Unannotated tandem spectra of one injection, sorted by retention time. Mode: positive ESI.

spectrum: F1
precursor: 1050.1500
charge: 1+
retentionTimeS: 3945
mz_values: [524.5759, 525.5795, 526.5828]
intensity_values: [50, 100, 48]

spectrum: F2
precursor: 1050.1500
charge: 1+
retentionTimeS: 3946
mz_values: [524.8622, 525.8030, 526.7747]
intensity_values: [66, 100, 37]

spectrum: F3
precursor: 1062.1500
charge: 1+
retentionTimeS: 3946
mz_values: [253.9082, 267.2710, 300.3250, 431.3037, 432.3075, 433.3267, 459.3360, 510.5647, 524.5756, 525.5798, 526.5837, 536.5754, 537.5790, 538.5920, 552.6046, 577.0434, 791.2203, 843.0779]
intensity_values: [4, 4, 7, 10, 10, 3, 13, 7, 100, 29, 9, 18, 32, 66, 7, 3, 3, 3]

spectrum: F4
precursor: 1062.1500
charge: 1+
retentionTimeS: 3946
mz_values: [432.4569, 510.8511, 524.7832, 525.7733, 526.8326, 536.8031, 537.8094, 538.8090, 539.6812, 552.8238, 1030.2920, 1044.1644]
intensity_values: [7, 4, 91, 48, 12, 16, 38, 100, 4, 11, 7, 12]

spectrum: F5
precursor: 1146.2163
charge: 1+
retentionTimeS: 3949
mz_values: [90.0476, 267.2685, 323.3301, 338.1121, 348.2823, 493.6518, 524.5760, 563.5268, 571.7591, 592.6348, 622.6487, 855.5262, 885.6488, 1003.3851, 1033.5721]
intensity_values: [3, 13, 24, 4, 4, 4, 63, 3, 4, 6, 100, 5, 4, 4, 5]

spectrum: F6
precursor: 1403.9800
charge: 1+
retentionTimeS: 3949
mz_values: [648.1402, 717.2841, 743.7875, 817.7056, 827.0507, 854.6938, 895.3826, 1037.3169, 1039.3079, 1049.2432, 1212.4666, 1223.4404, 1250.1489, 1344.5635, 1367.7450, 1372.6670, 1385.9047, 1386.7267]
intensity_values: [46, 44, 100, 47, 71, 93, 50, 96, 48, 48, 39, 46, 64, 54, 43, 80, 73, 80]

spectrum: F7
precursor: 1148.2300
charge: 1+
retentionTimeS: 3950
mz_values: [524.7819, 622.9116, 623.9365, 624.9136]
intensity_values: [10, 14, 33, 100]

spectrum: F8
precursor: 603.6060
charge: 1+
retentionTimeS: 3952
mz_values: [323.3531, 351.4204, 365.4447, 393.4638, 421.5115, 449.6680, 477.6767, 491.7312, 505.7688, 519.7813, 533.7599, 545.8371, 547.6882, 557.8297, 567.7437, 584.8907, 585.7740, 586.7795]
intensity_values: [5, 9, 8, 10, 12, 10, 14, 9, 11, 13, 8, 4, 9, 6, 9, 5, 100, 5]

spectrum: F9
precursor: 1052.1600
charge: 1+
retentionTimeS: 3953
mz_values: [524.5751, 525.5794, 526.5827, 527.5856, 528.5882]
intensity_values: [17, 68, 100, 65, 16]

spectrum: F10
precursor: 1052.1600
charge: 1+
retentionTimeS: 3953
mz_values: [524.8119, 525.7855, 526.7668, 527.7504, 528.7596]
intensity_values: [24, 78, 100, 58, 13]

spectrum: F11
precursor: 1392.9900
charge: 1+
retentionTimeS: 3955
mz_values: [621.7106, 708.6805, 766.9387, 805.7662, 837.5243, 849.0088, 855.2997, 887.8151, 900.4235, 1017.3661, 1020.0587, 1043.9574, 1115.0728, 1164.6320, 1252.5618, 1258.4447, 1358.8163, 1376.0439]
intensity_values: [64, 52, 34, 43, 31, 33, 64, 36, 39, 60, 58, 27, 28, 90, 31, 67, 38, 100]

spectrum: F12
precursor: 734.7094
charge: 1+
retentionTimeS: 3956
mz_values: [184.0834, 185.1237, 465.5618, 524.8625, 608.7891, 658.8794, 674.9331, 675.9705, 676.9117, 677.7639, 678.7628, 689.9795, 698.0107, 698.9224, 699.9010, 715.9465, 716.9049, 717.9087]
intensity_values: [90, 8, 15, 12, 8, 31, 7, 7, 40, 11, 8, 11, 9, 9, 25, 43, 100, 60]

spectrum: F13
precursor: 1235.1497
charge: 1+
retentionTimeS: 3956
mz_values: [297.3102, 399.3671, 481.1183, 524.7844, 577.7100, 605.6347, 623.5864, 646.7935, 648.7026, 710.9745, 711.9352, 931.6593, 1026.2971, 1130.1559, 1148.9949, 1175.6597, 1180.6702, 1230.5984]
intensity_values: [37, 27, 29, 44, 33, 41, 29, 25, 55, 40, 100, 26, 30, 23, 37, 45, 40, 26]

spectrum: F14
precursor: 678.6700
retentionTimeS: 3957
mz_values: [590.9037, 620.8839, 621.8645, 622.7050, 642.9327, 659.8943, 660.9137, 661.7725]
intensity_values: [3, 21, 3, 4, 4, 15, 100, 18]

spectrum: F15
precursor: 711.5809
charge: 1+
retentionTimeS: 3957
mz_values: [543.3962, 599.4592, 654.5087, 655.5208, 711.5823]
intensity_values: [11, 100, 6, 36, 4]

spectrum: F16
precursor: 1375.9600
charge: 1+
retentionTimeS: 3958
mz_values: [657.8210, 661.0004, 766.7806, 767.8635, 772.9463, 773.7992, 786.6719, 800.9277, 853.1127, 913.9064, 998.2458, 1034.8280, 1059.2953, 1082.3811, 1263.2373, 1316.8176, 1344.4471, 1358.4081]
intensity_values: [44, 70, 48, 39, 60, 41, 83, 100, 58, 36, 49, 57, 76, 34, 41, 71, 58, 50]

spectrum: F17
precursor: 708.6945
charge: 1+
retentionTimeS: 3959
mz_values: [467.6618, 482.7244, 519.6527, 536.9584, 537.7739, 538.8342, 621.8672, 632.8778, 645.7479, 650.7673, 651.7357, 652.7416, 653.7115, 663.8114, 673.8862, 689.9551, 690.9286, 691.8721]
intensity_values: [13, 7, 7, 13, 21, 13, 10, 13, 10, 43, 34, 48, 13, 12, 9, 21, 100, 43]

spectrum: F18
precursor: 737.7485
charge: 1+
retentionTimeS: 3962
mz_values: [438.6885, 485.6569, 551.9691, 625.8114, 636.9833, 650.9114, 663.8176, 667.9192, 675.0781, 677.4221, 678.1097, 679.1377, 679.9055, 681.8420, 691.9629, 702.9449, 719.8645, 720.8127]
intensity_values: [6, 4, 4, 5, 4, 7, 4, 4, 7, 4, 8, 5, 24, 86, 4, 15, 100, 22]

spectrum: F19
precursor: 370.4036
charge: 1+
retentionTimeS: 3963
mz_values: [128.1483, 161.2102, 195.2435, 217.2325, 253.3158, 295.2763, 296.3516, 297.6915, 310.9175, 315.1931, 316.3207, 328.2934, 329.2350, 351.4058, 353.2520, 354.1883]
intensity_values: [4, 7, 20, 7, 6, 10, 6, 6, 24, 24, 6, 15, 30, 7, 100, 6]

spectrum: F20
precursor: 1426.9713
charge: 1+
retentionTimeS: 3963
mz_values: [93.9764, 256.9584, 274.9687, 275.9710, 276.9731, 358.7276, 484.0896, 515.9438, 575.5089, 576.5061, 577.5072, 578.5124, 713.0022, 833.8435, 865.1237, 1298.5491, 1309.2914, 1423.0925]
intensity_values: [6, 7, 100, 16, 33, 5, 4, 5, 11, 42, 51, 23, 5, 4, 5, 8, 7, 5]

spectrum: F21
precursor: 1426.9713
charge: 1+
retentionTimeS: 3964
mz_values: [575.6278, 576.7815, 577.7694, 578.7867, 822.8236, 823.7632, 824.7953, 833.7767, 834.7373, 849.7596, 850.7200, 851.7247, 852.7795, 853.7217, 878.8854, 879.8021, 880.7235, 1410.1057]
intensity_values: [14, 25, 32, 13, 7, 6, 10, 4, 5, 21, 58, 100, 70, 23, 5, 11, 6, 5]

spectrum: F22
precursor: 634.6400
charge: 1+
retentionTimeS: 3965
mz_values: [604.8471, 615.9086, 616.8245]
intensity_values: [15, 21, 100]

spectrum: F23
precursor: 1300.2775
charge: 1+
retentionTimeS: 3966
mz_values: [620.5604, 650.8959, 651.8700, 698.7345, 714.0469, 716.8428, 724.8326, 740.8506, 776.1008, 777.3480, 893.2566, 991.0319, 1113.5647, 1167.8643, 1189.3275, 1266.3812, 1283.4274, 1284.3199]
intensity_values: [12, 21, 26, 29, 17, 35, 17, 13, 14, 18, 13, 18, 16, 16, 16, 19, 100, 20]

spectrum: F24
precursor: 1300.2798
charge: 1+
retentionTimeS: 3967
mz_values: [525.6381, 526.8646, 690.6096, 697.6638, 698.9843, 710.7996, 712.7186, 713.9469, 723.8416, 777.1287, 856.3036, 1078.5033, 1096.2131, 1208.0781, 1235.2192, 1240.4749, 1242.1896, 1282.5051]
intensity_values: [54, 31, 31, 43, 34, 31, 40, 50, 76, 94, 56, 42, 31, 30, 70, 59, 53, 100]

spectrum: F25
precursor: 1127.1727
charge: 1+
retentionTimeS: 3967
mz_values: [499.7253, 517.6064, 524.7958, 525.6469, 527.4929, 540.5787, 541.5447, 542.6500, 543.7864, 565.6838, 566.7541, 567.7352, 568.6928, 571.7429, 604.8998, 1081.4863, 1096.1731, 1110.2827]
intensity_values: [23, 20, 16, 26, 100, 24, 62, 32, 19, 41, 90, 30, 16, 14, 17, 11, 16, 62]

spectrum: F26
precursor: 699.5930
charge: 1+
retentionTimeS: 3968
mz_values: [375.3917, 429.4738, 681.1268, 681.8548]
intensity_values: [14, 100, 8, 50]

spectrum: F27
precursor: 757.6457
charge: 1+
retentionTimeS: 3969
mz_values: [626.1956, 626.9994, 641.0051, 641.9192, 644.7476, 645.8883, 698.0419, 699.8413, 700.7957, 701.8389, 711.9161, 712.9644, 720.9788, 721.9568, 726.0680, 739.0131, 740.0131, 740.9985]
intensity_values: [5, 8, 10, 4, 13, 6, 11, 62, 4, 8, 12, 9, 5, 9, 4, 24, 100, 9]

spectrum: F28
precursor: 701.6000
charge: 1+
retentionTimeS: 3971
mz_values: [97.1012, 105.0005, 106.0040, 106.9963, 111.1168]
intensity_values: [10, 100, 13, 43, 5]

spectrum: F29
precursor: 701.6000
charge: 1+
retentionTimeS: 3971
mz_values: [357.3961, 358.4081, 359.3738, 375.3914, 376.4250, 429.4146, 430.4412, 431.4323, 681.6684, 682.7895, 683.8100]
intensity_values: [41, 45, 27, 12, 14, 63, 100, 72, 3, 82, 69]

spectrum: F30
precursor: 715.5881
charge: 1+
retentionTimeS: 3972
mz_values: [193.1264, 211.1374, 251.2687, 373.3422, 445.3832, 462.7052, 463.5117, 697.9677]
intensity_values: [10, 9, 3, 53, 45, 7, 100, 9]

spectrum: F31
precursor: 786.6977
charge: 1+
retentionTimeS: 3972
mz_values: [184.1603, 390.4248, 424.5194, 523.6370, 562.7494, 671.0507, 686.1232, 699.8428, 700.9335, 727.9465, 730.0251, 730.9769, 731.7655, 752.0303, 756.1195, 769.1898, 769.9996, 771.1523]
intensity_values: [100, 6, 9, 4, 4, 8, 5, 12, 89, 4, 11, 4, 18, 5, 9, 36, 93, 6]

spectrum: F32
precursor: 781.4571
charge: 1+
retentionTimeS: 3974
mz_values: [340.1162, 390.4774, 406.3699, 408.4153, 694.8258, 725.7821, 762.2372, 763.5031, 764.5543]
intensity_values: [38, 4, 12, 5, 4, 9, 3, 28, 100]

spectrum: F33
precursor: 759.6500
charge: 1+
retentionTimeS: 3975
mz_values: [184.0928, 185.1297, 281.3217, 282.2695, 429.4856, 430.4779, 503.7523, 531.7281, 685.8749, 699.8939, 701.9032, 703.9617, 714.0580, 724.0402, 730.0433, 741.0784, 741.9799, 743.1265]
intensity_values: [27, 5, 6, 5, 5, 5, 9, 7, 5, 5, 36, 8, 5, 10, 5, 24, 100, 11]

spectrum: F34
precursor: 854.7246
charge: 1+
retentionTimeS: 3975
mz_values: [475.6683, 698.8885, 699.8553, 713.8934, 742.9773, 795.0164, 795.9381, 797.0085, 811.0465, 812.0193, 836.2100, 837.0458, 837.8258]
intensity_values: [3, 5, 100, 46, 12, 4, 7, 4, 3, 6, 6, 25, 8]

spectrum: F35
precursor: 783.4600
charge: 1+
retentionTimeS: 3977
mz_values: [305.3712, 340.1326, 341.1130, 342.0959, 389.4667, 392.4514, 442.4739, 600.8682, 629.7347, 723.7426, 724.6560, 726.9301, 727.9348, 738.4470, 765.0020, 765.9208, 766.6842]
intensity_values: [4, 27, 10, 26, 52, 7, 5, 7, 3, 7, 8, 11, 6, 3, 25, 76, 100]

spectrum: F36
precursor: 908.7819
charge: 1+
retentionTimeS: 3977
mz_values: [210.2554, 524.8036, 525.7891, 551.8264, 589.7300, 617.7264, 753.9067, 767.9205, 828.0304, 830.0820, 848.9608, 849.9153, 856.0854, 857.9186, 874.0022, 890.0706, 891.0536, 892.1082]
intensity_values: [38, 100, 26, 12, 13, 8, 10, 10, 13, 9, 11, 14, 14, 37, 29, 26, 61, 19]

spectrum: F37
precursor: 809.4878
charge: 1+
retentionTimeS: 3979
mz_values: [524.9822, 626.7365, 678.0258, 686.0089, 689.8352, 697.8247, 711.8895, 726.0020, 749.9877, 750.8347, 753.0736, 753.8884, 765.9543, 774.0311, 782.0704, 791.1023, 792.1090, 793.0895]
intensity_values: [14, 12, 10, 8, 8, 35, 11, 10, 14, 20, 12, 100, 21, 10, 8, 30, 96, 10]

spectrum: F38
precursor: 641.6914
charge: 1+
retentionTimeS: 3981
mz_values: [118.1227, 268.2998, 296.3311, 506.5655, 524.5759]
intensity_values: [9, 10, 10, 5, 100]

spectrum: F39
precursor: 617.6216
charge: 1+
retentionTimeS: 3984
mz_values: [253.2919, 267.3040, 281.3331, 309.3826, 365.3962, 435.5258, 463.7304, 477.6622, 491.6560, 505.6755, 519.6862, 533.6501, 559.8222, 561.7231, 571.8205, 581.7927, 599.0380, 599.8172]
intensity_values: [6, 8, 7, 11, 11, 8, 6, 11, 7, 9, 6, 11, 7, 13, 7, 10, 6, 100]

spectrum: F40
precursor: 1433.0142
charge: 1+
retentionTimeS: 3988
mz_values: [485.5255, 575.8940, 751.0869, 751.9407, 815.7764, 822.8623, 828.7578, 839.6157, 857.8999, 868.7233, 871.8008, 873.8369, 876.9520, 1156.7101, 1177.1727, 1331.6425, 1414.5950, 1415.4611]
intensity_values: [43, 28, 29, 34, 30, 31, 42, 30, 47, 30, 31, 41, 31, 31, 33, 28, 49, 100]

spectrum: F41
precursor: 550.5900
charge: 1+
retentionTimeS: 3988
mz_values: [256.2635, 284.2950, 294.3156, 296.3313, 312.3263, 532.5818, 550.5861]
intensity_values: [3, 72, 4, 4, 3, 4, 100]

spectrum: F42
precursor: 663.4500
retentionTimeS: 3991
mz_values: [551.5737, 606.8890, 607.6035, 608.2179, 644.9103, 645.8989]
intensity_values: [12, 12, 100, 3, 33, 26]

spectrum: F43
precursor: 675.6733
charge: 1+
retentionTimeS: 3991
mz_values: [405.7025, 505.7316, 562.8506, 615.9272, 616.8694, 617.8656, 618.8218, 619.8098, 629.9174, 640.0375, 643.9315, 656.9684, 657.9260, 658.9649]
intensity_values: [4, 6, 6, 7, 4, 6, 17, 76, 15, 9, 4, 31, 100, 12]

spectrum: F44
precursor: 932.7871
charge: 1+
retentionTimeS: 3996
mz_values: [577.8026, 587.8271, 603.8209, 615.6614, 633.7605, 659.8362, 783.9136, 851.9045, 853.8245, 870.0895, 875.1761, 880.0581, 882.0891, 897.9525, 899.0928, 914.1053, 915.0670, 916.0350]
intensity_values: [16, 6, 32, 32, 7, 8, 7, 7, 7, 13, 9, 23, 80, 100, 11, 18, 72, 16]

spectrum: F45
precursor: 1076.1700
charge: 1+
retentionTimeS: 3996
mz_values: [268.2991, 269.3037, 294.3155, 295.3188, 296.3305, 297.3346, 300.3263, 445.3182, 473.3496, 506.5661, 524.5750, 525.5790, 526.5823, 533.5811, 534.5900, 550.5909, 551.5941, 552.6032]
intensity_values: [14, 4, 6, 5, 29, 10, 6, 4, 19, 5, 100, 77, 35, 6, 6, 39, 80, 96]

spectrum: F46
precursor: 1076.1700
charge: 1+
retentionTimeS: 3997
mz_values: [473.4989, 524.7868, 525.7522, 526.7100, 550.7996, 551.7954, 552.7673, 553.4204]
intensity_values: [5, 100, 80, 24, 60, 90, 79, 4]

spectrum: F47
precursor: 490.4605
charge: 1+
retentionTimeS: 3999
mz_values: [251.1808, 301.1880, 327.6577, 346.6588, 377.0969, 390.7475, 402.1831, 403.2805, 404.6822, 409.4679, 430.7505, 432.6722, 433.7924, 446.6777, 454.5341, 471.9362, 472.7040, 473.6797]
intensity_values: [5, 28, 5, 5, 6, 5, 8, 12, 6, 7, 10, 20, 12, 7, 9, 18, 100, 43]

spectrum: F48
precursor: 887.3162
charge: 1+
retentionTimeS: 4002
mz_values: [103.9075, 173.0252, 184.0731, 185.0766, 186.0777, 219.1090, 395.8320, 492.1597, 508.5507, 523.0092, 527.9302, 606.2626, 699.4969]
intensity_values: [4, 5, 100, 13, 7, 4, 6, 5, 8, 5, 4, 6, 4]

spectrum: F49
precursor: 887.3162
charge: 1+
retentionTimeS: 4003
mz_values: [616.8168, 742.9490, 769.1260, 775.0242, 784.9249, 799.7986, 827.1017, 828.1011, 829.0206, 829.9443, 831.1139, 831.8792, 852.9269, 855.0287, 869.0732, 870.0676, 871.0186, 878.5461]
intensity_values: [5, 6, 5, 11, 6, 6, 13, 13, 12, 6, 6, 8, 6, 7, 100, 59, 9, 6]

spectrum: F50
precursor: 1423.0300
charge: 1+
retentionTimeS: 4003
mz_values: [547.7301, 573.7648, 574.7059, 575.6626, 576.6913, 821.6257, 822.6588, 845.7214, 846.9197, 847.6663, 848.6704, 849.8140, 850.6874, 873.9249, 875.8088, 876.7391, 1404.5571, 1405.6200]
intensity_values: [16, 69, 44, 41, 49, 30, 15, 19, 29, 93, 81, 100, 96, 15, 41, 59, 23, 20]

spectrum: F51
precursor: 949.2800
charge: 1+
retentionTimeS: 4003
mz_values: [550.9495, 551.8962, 605.8485, 666.4883, 857.3430, 868.2395, 870.3123, 875.1589, 886.1989, 889.2330, 890.1200, 891.0088, 892.0367, 894.2311, 898.1268, 914.2324, 931.1632, 932.2135]
intensity_values: [13, 15, 7, 10, 7, 8, 11, 7, 16, 9, 11, 18, 13, 11, 8, 23, 100, 51]

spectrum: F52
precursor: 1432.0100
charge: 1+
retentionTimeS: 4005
mz_values: [551.7511, 575.5821, 803.9702, 826.9075, 828.7347, 829.9608, 853.7050, 854.9502, 857.7294, 871.9430, 1281.6255, 1293.5331, 1372.7339, 1383.6040, 1398.6577, 1404.5837, 1413.3412, 1414.3196]
intensity_values: [29, 27, 39, 38, 37, 36, 48, 36, 29, 37, 35, 27, 29, 39, 56, 37, 32, 100]

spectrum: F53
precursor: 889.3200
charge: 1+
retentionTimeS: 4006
mz_values: [577.7656, 589.7311, 590.8056, 591.6979, 615.9180, 617.7382, 691.4750, 704.9474, 802.0066, 826.1412, 829.2290, 831.1721, 832.1788, 844.1814, 854.0784, 871.2141, 872.1145, 873.1924]
intensity_values: [24, 32, 10, 10, 18, 11, 11, 14, 12, 12, 12, 31, 24, 20, 13, 100, 76, 12]

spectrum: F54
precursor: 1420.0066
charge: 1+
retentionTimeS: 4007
mz_values: [285.0993, 575.9363, 733.9608, 827.8490, 854.8958, 871.8438, 872.7054, 985.3198, 986.0361, 1152.4766, 1170.3339, 1230.9739, 1281.8217, 1315.7375, 1374.7200, 1389.3965, 1402.7487, 1403.4434]
intensity_values: [30, 33, 61, 32, 28, 63, 36, 40, 100, 24, 28, 50, 22, 22, 22, 54, 52, 96]

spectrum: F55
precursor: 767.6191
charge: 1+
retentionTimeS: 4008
mz_values: [459.4471, 513.6042, 539.6793, 626.9836, 636.9885, 637.8718, 651.0197, 656.0022, 693.9229, 705.0192, 708.0491, 709.9064, 711.0321, 711.8309, 723.9840, 749.0184, 749.9547, 750.8282]
intensity_values: [6, 12, 11, 6, 13, 6, 15, 8, 11, 6, 7, 12, 18, 74, 6, 32, 100, 9]

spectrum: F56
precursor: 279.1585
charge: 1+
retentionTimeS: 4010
mz_values: [149.0764, 205.1403, 205.8098, 261.2880]
intensity_values: [17, 100, 10, 5]

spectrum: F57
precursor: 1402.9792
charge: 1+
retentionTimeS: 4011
mz_values: [577.8946, 625.0217, 664.1212, 685.5945, 704.8846, 754.8008, 793.8083, 798.7740, 851.5900, 853.4288, 854.7200, 924.0605, 1042.2992, 1169.5269, 1299.8191, 1325.7621, 1368.6233, 1386.5225]
intensity_values: [45, 52, 39, 62, 40, 45, 44, 41, 39, 63, 47, 42, 46, 100, 55, 50, 88, 100]

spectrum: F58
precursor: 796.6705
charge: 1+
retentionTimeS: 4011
mz_values: [419.3922, 475.5250, 523.6838, 572.7558, 629.7425, 655.7393, 665.8947, 684.8778, 709.9108, 736.9551, 737.8364, 738.8875, 740.8167, 751.8562, 763.6019, 778.1943, 778.9745, 779.9709]
intensity_values: [6, 14, 7, 6, 5, 29, 7, 7, 13, 5, 11, 10, 21, 41, 25, 12, 100, 20]

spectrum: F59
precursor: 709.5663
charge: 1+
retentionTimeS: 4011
mz_values: [127.0752, 482.4568, 597.4426, 598.4457, 653.5046, 654.5089, 709.5693]
intensity_values: [4, 3, 27, 25, 88, 100, 7]

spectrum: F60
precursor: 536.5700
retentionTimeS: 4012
mz_values: [281.0307, 492.8318, 500.8277, 503.2676, 517.7697, 519.0786, 519.9497]
intensity_values: [13, 5, 4, 20, 8, 100, 10]

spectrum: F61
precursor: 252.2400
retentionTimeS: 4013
mz_values: [140.1868]
intensity_values: [100]

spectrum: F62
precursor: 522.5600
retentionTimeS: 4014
mz_values: [504.7471]
intensity_values: [100]

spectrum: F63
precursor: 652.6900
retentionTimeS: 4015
mz_values: [95.0857, 266.2842, 284.2949, 296.3036, 302.3055, 324.3572, 328.3575, 352.3936, 356.3887, 368.3891, 616.6377, 633.6716, 634.6481, 651.1087, 652.6967]
intensity_values: [1, 4, 11, 1, 9, 1, 2, 1, 2, 3, 2, 1, 12, 1, 100]

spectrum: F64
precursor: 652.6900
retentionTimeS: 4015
mz_values: [597.6500, 616.8775, 634.0065, 634.9064]
intensity_values: [5, 9, 13, 100]

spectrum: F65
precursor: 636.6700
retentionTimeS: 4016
mz_values: [478.6763, 576.9009, 580.7311, 590.8362, 601.8939, 617.8381, 618.8680, 619.7988]
intensity_values: [4, 3, 8, 3, 3, 6, 100, 13]

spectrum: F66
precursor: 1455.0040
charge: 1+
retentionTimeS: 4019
mz_values: [575.7332, 576.7919, 577.6681, 578.6707, 603.8319, 604.8462, 605.7476, 606.6177, 849.8066, 850.7573, 851.7450, 852.7426, 853.7515, 877.7372, 878.7638, 879.7501, 880.7556, 881.7626]
intensity_values: [15, 28, 26, 12, 8, 30, 29, 8, 18, 74, 86, 53, 22, 27, 54, 100, 67, 18]

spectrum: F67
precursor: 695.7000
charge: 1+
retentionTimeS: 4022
mz_values: [438.7005, 468.6602, 525.6478, 550.7374, 555.6411, 564.7639, 632.9072, 637.8504, 639.1020, 639.7469, 640.6926, 649.9051, 659.8582, 660.9009, 661.9600, 676.9278, 677.9214, 678.9230]
intensity_values: [4, 8, 39, 37, 4, 6, 9, 9, 8, 80, 4, 4, 7, 26, 14, 80, 100, 36]

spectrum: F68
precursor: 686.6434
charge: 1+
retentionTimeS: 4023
mz_values: [355.0460, 357.2160, 384.4725, 429.2819, 430.2703, 431.1915, 432.1830, 523.7255, 626.7966, 627.7714, 628.7488, 629.8924, 630.8561, 650.9406, 651.8656, 667.8951, 668.8643, 669.8363]
intensity_values: [5, 5, 5, 12, 11, 24, 5, 7, 6, 9, 12, 6, 8, 6, 10, 42, 100, 34]

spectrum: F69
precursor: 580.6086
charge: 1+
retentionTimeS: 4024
mz_values: [481.7961, 519.7402, 545.8035, 561.8593, 562.8563, 563.8906]
intensity_values: [8, 24, 6, 18, 100, 36]

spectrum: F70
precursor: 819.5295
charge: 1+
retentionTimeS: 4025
mz_values: [184.1982, 185.1881, 322.1604, 375.6602, 446.5088, 563.8077, 632.9004, 633.8918, 634.8933, 758.9896, 760.0118, 761.9316, 763.9150, 784.0203, 801.0009, 802.0095, 802.6670, 803.3719]
intensity_values: [42, 14, 83, 7, 8, 11, 17, 29, 61, 9, 11, 8, 13, 9, 74, 79, 100, 7]

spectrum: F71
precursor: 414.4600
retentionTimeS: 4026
mz_values: [282.3159, 283.3192, 284.3256, 285.3341, 286.3379, 300.3260, 301.3294, 302.3324, 369.4285, 414.4581]
intensity_values: [22, 60, 28, 26, 7, 25, 73, 23, 4, 100]

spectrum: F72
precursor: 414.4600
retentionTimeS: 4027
mz_values: [199.1880, 270.2570, 287.1137, 288.1136, 303.3364, 304.1964, 358.4379, 367.6757, 368.7138]
intensity_values: [15, 25, 52, 6, 43, 9, 5, 70, 100]

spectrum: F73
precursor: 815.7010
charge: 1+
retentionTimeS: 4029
mz_values: [184.1125, 185.0487, 364.3680, 365.3589, 390.3638, 391.4687, 392.4010, 393.3849, 423.4850, 424.5191, 451.5299, 630.7480, 703.8228, 759.7325, 779.9548, 797.2169, 797.9504, 799.0006]
intensity_values: [100, 4, 23, 15, 4, 5, 38, 29, 12, 15, 10, 11, 5, 50, 4, 12, 71, 5]

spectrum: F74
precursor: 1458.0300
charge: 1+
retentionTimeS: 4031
mz_values: [575.7676, 579.4263, 605.9769, 852.6619, 854.9014, 878.7610, 881.8391, 883.4269, 1032.0232, 1212.6471, 1273.4071, 1370.4309, 1388.0856, 1398.5088, 1406.2715, 1422.3230, 1439.5262, 1440.6715]
intensity_values: [51, 33, 58, 74, 41, 67, 100, 44, 36, 32, 33, 33, 42, 31, 40, 46, 62, 44]

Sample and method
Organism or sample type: Homo sapiens
MS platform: LTQ Orbitrap Velos
Study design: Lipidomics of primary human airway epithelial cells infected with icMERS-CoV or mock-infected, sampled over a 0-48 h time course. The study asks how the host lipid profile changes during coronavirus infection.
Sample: material: primary human airway epithelial cells; treatment: mock infection; method: lipidomics LC-MS/MS positive mode, HSS T3 column, LTQ Orbitrap Velos; time: 24 h
Title: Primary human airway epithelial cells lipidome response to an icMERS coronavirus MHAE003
